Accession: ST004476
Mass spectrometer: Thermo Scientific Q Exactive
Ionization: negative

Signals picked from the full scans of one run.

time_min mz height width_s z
8.30 119.077 2.1e5 8 -
8.30 140.964 1.6e5 8 -
8.30 99.009 7.4e4 163 -
8.30 106.025 6.5e4 5 -
8.30 127.051 2.7e4 144 -
8.31 82.041 3.4e4 83 -
8.31 186.113 2.9e4 39 -
8.31 114.056 2.6e4 172 -
8.32 163.076 3.4e4 118 -
8.34 158.090 4.4e4 45 -
8.35 118.993 2.2e5 7 -
8.35 140.963 1.4e5 7 -
8.35 105.954 7.3e4 15 -
8.36 120.041 2.9e4 8 -
8.37 105.019 5.6e4 41 -
8.37 299.006 4.3e4 55 -
8.37 447.035 3.2e4 25 -
8.38 135.045 9.9e4 7 -
8.38 286.003 3.8e4 57 -
8.38 119.049 2.7e4 25 -
8.39 159.030 3.3e4 26 -
8.42 175.061 5.6e4 21 -
8.43 141.070 1.6e5 11 -
8.43 135.045 1.0e5 5 -
8.44 106.024 7.8e4 15 -
8.44 147.023 3.8e4 42 -
8.45 246.930 3.7e4 62 -
8.47 118.023 4.8e4 21 -
8.48 118.994 1.7e5 4 -
8.49 119.077 2.1e5 5 -
8.49 141.071 1.2e5 3 -
8.54 156.998 8.5e4 8 -
8.56 140.963 1.3e5 6 -
8.56 135.045 1.1e5 5 -
8.57 118.993 2.6e5 8 -
8.58 365.032 6.5e4 57 -
8.60 106.025 7.6e4 9 -
8.61 135.045 9.8e4 5 -
8.61 125.899 9.1e4 58 -
8.61 203.030 3.1e4 57 -
8.63 119.077 1.5e5 2 -
8.64 156.998 7.9e4 3 -
8.65 103.957 2.8e4 52 -
8.68 119.077 1.6e5 4 -
8.68 141.071 9.5e4 11 -
8.69 140.963 1.3e5 8 -
8.70 105.954 7.5e4 15 -
8.70 306.076 7.1e4 30 -
8.70 236.992 3.0e4 43 -
8.70 119.050 2.7e4 4 -
8.73 140.964 7.1e4 4 -
8.74 119.076 2.6e5 6 -
8.75 314.946 8.5e4 58 -
8.75 120.041 3.5e4 31 -
8.77 204.000 6.2e4 66 -
8.77 236.971 5.6e4 67 -
8.78 135.045 1.1e5 12 -
8.79 256.995 5.6e4 56 -
8.80 203.023 2.1e5 63 -
8.80 156.998 8.1e4 15 -
8.84 123.035 2.9e4 6 -
8.87 124.984 1.2e5 183 -
8.87 140.963 1.2e5 12 -
8.87 105.955 6.9e4 14 -
8.88 202.026 1.9e5 60 -
8.89 227.165 2.7e4 118 -
8.90 141.070 9.9e4 6 -
8.90 209.949 6.0e4 47 -
8.90 203.919 4.5e4 15 -
8.91 118.993 1.9e5 6 -
8.91 140.962 1.0e5 6 -
8.92 98.967 4.3e4 10 -
8.93 147.023 2.9e4 19 -
8.94 141.071 1.2e5 4 -
8.94 132.982 8.2e4 52 -
8.94 106.024 7.3e4 12 -
8.95 174.992 1.6e5 59 -
8.95 283.028 1.3e5 58 -
8.95 202.029 9.3e4 60 -
8.95 90.971 8.3e4 44 -
8.95 241.018 3.7e4 57 -
8.96 156.998 8.0e4 4 -
8.96 159.015 7.5e4 66 -
8.97 187.905 3.5e4 39 -
8.98 135.045 1.1e5 9 -
8.99 118.993 2.7e5 17 -
8.99 156.998 7.8e4 3 -
9.00 141.070 1.0e5 9 -
9.03 181.014 8.0e4 27 -
9.03 140.964 7.9e4 4 -
9.04 143.916 1.5e5 108 -
9.05 141.071 8.1e4 4 -
9.06 119.076 2.3e5 12 -
9.07 282.948 4.7e4 20 -
9.11 165.019 2.3e5 9 1
9.13 105.019 4.8e4 23 -
9.13 122.994 3.3e4 11 -
9.14 187.061 5.3e4 17 -
9.15 313.931 3.5e4 99 -
9.15 205.072 2.8e4 23 -
9.18 200.945 1.7e5 19 -
9.18 158.009 3.7e4 10 -
9.18 224.906 3.2e4 27 -
9.18 240.938 3.0e4 19 -
9.18 179.056 2.8e4 40 -
9.18 227.165 2.8e4 222 -
9.18 285.923 2.8e4 23 -
9.19 203.919 5.4e4 20 -
9.19 216.919 4.7e4 19 -
9.19 145.014 4.4e4 15 -
9.19 116.007 3.9e4 14 -
9.19 96.991 2.9e4 20 -
9.19 217.072 2.7e4 32 -
9.21 181.938 2.2e5 19 -
9.21 129.019 1.5e5 15 -
9.22 118.942 1.8e5 19 -
9.22 161.045 1.5e5 22 -
9.22 216.909 9.1e4 15 -
9.22 158.934 4.2e4 21 -
9.24 105.955 4.6e4 27 -
9.25 178.963 9.4e4 21 -
9.25 194.927 3.5e4 15 -
9.27 98.956 1.4e5 20 -
9.27 238.891 3.0e4 15 -
9.27 96.929 2.8e4 17 -
9.28 147.030 1.5e5 29 -
9.28 154.940 2.7e4 142 -
9.29 173.965 5.1e4 46 -
9.29 132.030 3.0e4 68 -
9.30 203.056 5.6e4 27 -
9.31 141.071 6.1e4 7 -
9.33 135.045 1.0e5 32 -
9.34 156.998 1.1e5 26 -
9.37 119.077 2.5e5 8 -
9.38 106.025 4.6e4 43 -
9.39 159.894 5.1e4 26 -
9.39 158.893 3.0e4 30 -
9.42 162.893 7.0e4 32 -
9.42 160.893 5.6e4 30 -
9.42 242.873 3.6e4 27 -
9.43 237.871 5.8e4 38 -
9.43 156.895 4.7e4 27 -
9.44 236.870 4.1e4 26 -
9.44 164.895 3.2e4 19 -
9.47 278.000 9.7e4 99 -
9.47 158.127 4.2e4 30 -
9.47 239.871 3.7e4 35 -
9.47 161.894 2.7e4 22 -
9.48 156.998 1.3e5 6 -
9.48 240.871 9.6e4 38 -
9.48 234.872 5.6e4 34 -
9.49 238.870 7.6e4 23 -
9.51 189.040 7.6e4 24 -
9.53 118.993 2.3e5 7 -
9.53 140.964 7.1e4 15 -
9.53 106.025 3.7e4 8 -
9.54 105.019 4.0e4 45 -
9.54 91.030 3.0e4 22 -
9.60 123.035 3.0e4 38 -
9.61 135.045 1.2e5 47 -
9.61 141.071 7.2e4 27 -
9.61 196.902 5.3e4 13 -
9.61 173.009 3.2e4 17 -
9.61 177.092 2.8e4 237 -
9.61 155.064 2.7e4 67 -
9.62 272.883 1.4e5 21 -
9.62 116.969 4.1e4 14 -
9.62 136.893 3.2e4 15 -
9.63 135.895 1.3e5 17 -
9.63 192.911 1.2e5 18 -
9.63 237.953 3.8e4 15 -
9.64 114.934 2.6e5 18 -
9.64 201.906 5.9e4 16 -
9.64 216.854 4.6e4 12 -
9.64 174.934 4.3e4 18 -
9.64 196.904 4.3e4 16 -
9.64 156.944 3.2e4 16 -
9.65 171.910 4.6e4 40 -
9.66 159.939 1.1e5 16 -
9.66 100.926 3.8e4 19 -
9.67 115.921 1.6e5 19 -
9.67 118.927 1.3e5 19 -
9.67 132.900 5.7e4 15 -
9.67 132.923 4.8e4 23 -
9.67 137.892 4.0e4 21 -
9.67 187.025 3.4e4 13 -
9.68 175.025 8.5e4 16 -
9.68 162.914 4.1e4 18 -
9.68 196.910 3.9e4 23 -
9.68 417.322 2.8e4 107 -
9.69 232.979 4.5e4 96 -
9.69 220.913 2.7e4 20 -
9.70 116.888 4.2e4 24 -
9.70 273.883 3.0e4 18 -
9.72 156.998 1.1e5 11 -
9.75 141.071 6.5e4 5 -
9.75 106.025 3.8e4 7 -
9.77 198.954 6.5e4 95 -
9.79 119.077 2.0e5 7 -
9.79 156.998 1.2e5 4 -
9.81 159.009 3.2e4 37 -
9.84 119.077 1.9e5 4 -
9.87 118.994 1.9e5 4 -
9.88 276.931 4.8e4 94 -
9.89 119.076 2.1e5 5 -
9.92 118.993 2.0e5 6 -
9.92 173.957 3.5e4 96 -
9.93 154.947 6.7e4 95 -
9.95 140.964 6.9e4 10 -
10.00 120.041 2.7e4 40 -
10.01 118.994 2.0e5 7 -
10.01 96.976 1.1e5 75 -
10.01 141.071 6.5e4 4 -
10.07 141.071 7.4e4 16 -
10.07 106.025 4.2e4 20 -
10.08 119.049 3.0e4 13 -
10.12 119.077 2.4e5 17 1
10.12 243.899 3.7e4 62 -
10.12 280.957 3.2e4 78 -
10.16 91.030 2.9e4 10 -
10.17 118.993 2.2e5 7 -
10.17 140.963 7.1e4 12 -
10.21 123.027 3.5e4 64 -
10.29 340.924 2.9e4 77 -
10.30 119.077 2.2e5 5 -
10.30 196.994 7.7e4 96 -
10.30 106.025 4.1e4 8 -
10.30 155.064 2.7e4 15 -
10.32 116.035 2.6e5 2 -
10.32 92.011 2.2e5 2 -
10.32 130.051 1.7e5 2 -
10.32 136.040 1.5e5 2 -
10.32 144.067 1.3e5 2 -
10.32 72.993 1.2e5 2 -
10.32 122.025 1.2e5 242 -
10.32 110.036 1.2e5 2 -
10.32 158.082 1.1e5 2 -
10.32 110.025 1.0e5 2 -
10.32 222.098 9.3e4 3 -
10.32 141.071 9.0e4 7 -
10.32 171.077 9.0e4 4 -
10.32 105.019 8.8e4 2 -
10.32 104.035 7.0e4 2 -
10.32 172.098 6.5e4 3 -
10.32 97.041 6.5e4 4 -
10.32 139.051 6.3e4 2 -
10.32 146.046 6.2e4 2 -
10.32 144.045 5.7e4 5 -
10.32 208.083 5.5e4 3 -
10.32 118.051 5.2e4 2 -
10.32 124.052 5.1e4 2 -
10.32 352.213 5.0e4 3 -
10.32 92.025 5.0e4 3 -
10.32 346.260 4.8e4 4 -
10.32 116.973 4.6e4 4 -
10.32 139.015 4.0e4 76 -
10.32 125.036 3.8e4 7 -
10.32 89.051 3.3e4 6 -
10.32 107.036 3.1e4 30 -
10.32 155.082 3.1e4 5 -
10.32 160.061 3.1e4 17 -
10.32 186.113 2.9e4 20 -
10.32 123.035 2.7e4 7 -
10.36 118.993 2.1e5 10 -
10.36 140.963 7.9e4 5 -
10.37 76.970 6.5e4 101 -
10.37 258.921 2.7e4 78 -
10.39 98.972 5.0e4 49 -
10.40 118.993 1.7e5 3 -
10.42 237.950 3.0e4 82 -
10.46 96.977 5.9e4 97 -
10.47 140.963 6.9e4 9 -
10.47 154.940 2.7e4 77 -
10.48 185.155 5.6e4 102 -
10.49 172.958 2.7e5 99 -
10.52 118.993 2.2e5 5 -
10.53 140.964 5.3e4 4 -
10.53 98.967 4.3e4 120 -
10.54 119.077 2.2e5 5 -
10.54 141.071 6.9e4 13 -
10.54 203.929 2.8e4 20 -
10.55 282.958 6.2e4 21 -
10.55 263.950 3.9e4 22 -
10.56 285.932 2.9e4 21 -
10.58 224.916 4.1e4 21 -
10.58 196.929 3.5e4 25 -
10.59 200.955 4.7e4 26 -
10.59 256.950 3.0e4 16 -
10.59 278.932 2.9e4 29 -
10.60 260.976 1.4e5 15 -
10.60 157.976 8.7e4 93 -
10.60 259.924 3.9e4 34 -
10.62 118.994 2.0e5 4 -
10.62 238.910 7.1e4 13 -
10.62 200.023 6.0e4 93 -
10.62 158.944 3.9e4 16 -
10.62 119.050 2.8e4 12 -
10.62 356.171 2.7e4 11 -
10.63 260.892 4.4e4 13 -
10.63 180.952 3.3e4 16 -
10.63 161.009 2.9e4 19 -
10.65 301.906 5.9e4 13 -
10.65 278.921 2.8e4 19 -
10.66 156.998 1.4e5 55 -
10.66 272.883 8.8e4 8 -
10.66 196.976 4.7e4 15 -
10.66 358.869 3.6e4 10 -
10.66 294.906 3.4e4 17 -
10.66 478.846 3.0e4 9 -
10.66 214.939 2.7e4 18 -
10.66 399.883 2.7e4 14 -
10.67 396.854 3.2e4 11 -
10.68 96.939 1.1e5 3 -
10.68 276.895 6.8e4 14 -
10.69 476.820 2.8e4 14 -
10.69 178.960 2.7e4 38 -
10.70 118.993 2.3e5 9 -
10.70 96.939 1.7e5 5 -
10.72 119.077 1.6e5 4 -
10.72 97.001 1.3e5 4 -
10.72 141.071 4.8e4 4 -
10.73 186.965 7.7e4 80 -
10.73 223.028 2.8e4 61 -
10.74 274.872 9.4e4 14 -
10.75 97.000 2.0e5 3 -
10.75 135.045 1.0e5 34 -
10.76 119.077 2.5e5 4 -
10.76 311.169 7.1e4 113 -
10.76 272.924 6.9e4 82 -
10.76 106.024 4.4e4 34 -
10.78 129.092 1.2e5 200 -
10.78 332.891 3.1e4 61 -
10.79 140.964 5.8e4 6 -
10.79 458.853 4.8e4 35 -
10.79 378.887 4.1e4 93 -
10.79 105.955 4.0e4 11 -
10.79 232.902 2.8e4 163 -
10.80 119.077 2.4e5 4 -
10.82 171.139 1.9e5 230 -
10.82 78.982 3.4e4 5 -
10.83 325.184 5.4e4 116 -
10.83 184.985 3.8e4 38 -
10.83 498.845 3.2e4 61 -
10.83 174.988 2.7e4 20 -
10.84 97.974 4.9e4 47 -
10.86 118.993 2.3e5 7 -
10.86 140.963 6.4e4 14 -
10.87 394.846 3.9e4 39 -
10.88 157.994 2.9e4 190 -
10.89 78.981 4.9e4 19 -
10.89 98.956 4.0e4 65 -
10.91 376.926 3.9e4 46 -
10.92 119.077 2.4e5 3 -
10.92 122.025 7.7e4 27 -
10.92 630.818 6.3e4 56 -
10.92 632.781 3.7e4 44 -
10.92 652.800 3.0e4 20 -
10.92 138.980 2.7e4 14 -
10.93 505.988 8.4e4 41 -
10.93 120.041 3.5e4 95 -
10.95 236.903 1.3e5 65 -
10.95 135.045 1.1e5 11 -
10.95 158.925 7.3e4 56 -
10.95 666.889 3.2e4 47 -
10.96 608.836 8.2e4 43 -
10.97 294.927 4.1e4 43 -
10.97 91.030 2.6e4 10 -
10.99 352.890 1.5e5 45 -
10.99 610.800 4.9e4 30 -
10.99 255.913 3.8e4 57 -
11.00 98.974 2.7e5 54 -
11.00 488.877 1.3e5 39 -
11.00 278.949 9.0e4 80 -
11.00 414.846 5.6e4 44 -
11.00 644.907 4.9e4 37 -
11.01 119.076 1.9e5 17 -
11.02 97.000 2.8e5 13 -
11.02 196.951 5.2e4 50 -
11.03 334.880 2.6e5 52 -
11.03 546.930 5.0e4 42 -
11.03 586.854 4.1e4 22 -
11.03 764.866 2.7e4 39 -
11.06 156.998 1.0e5 6 -
11.06 141.071 6.4e4 10 -
11.06 78.982 4.6e4 14 -
11.06 119.050 2.9e4 7 -
11.08 534.804 6.7e4 68 -
11.08 80.963 4.6e4 46 -
11.09 96.939 2.8e5 12 -
11.09 118.993 2.5e5 19 -
11.10 512.822 1.0e5 40 -
11.10 78.936 4.9e4 21 -
11.13 432.856 8.2e4 44 -
11.13 141.071 5.3e4 3 -
11.14 510.859 2.0e5 56 -
11.14 91.030 2.7e4 5 -
11.17 78.936 4.7e4 43 -
11.18 135.045 1.1e5 17 -
11.18 315.254 2.9e4 173 -
11.21 106.025 4.6e4 38 -
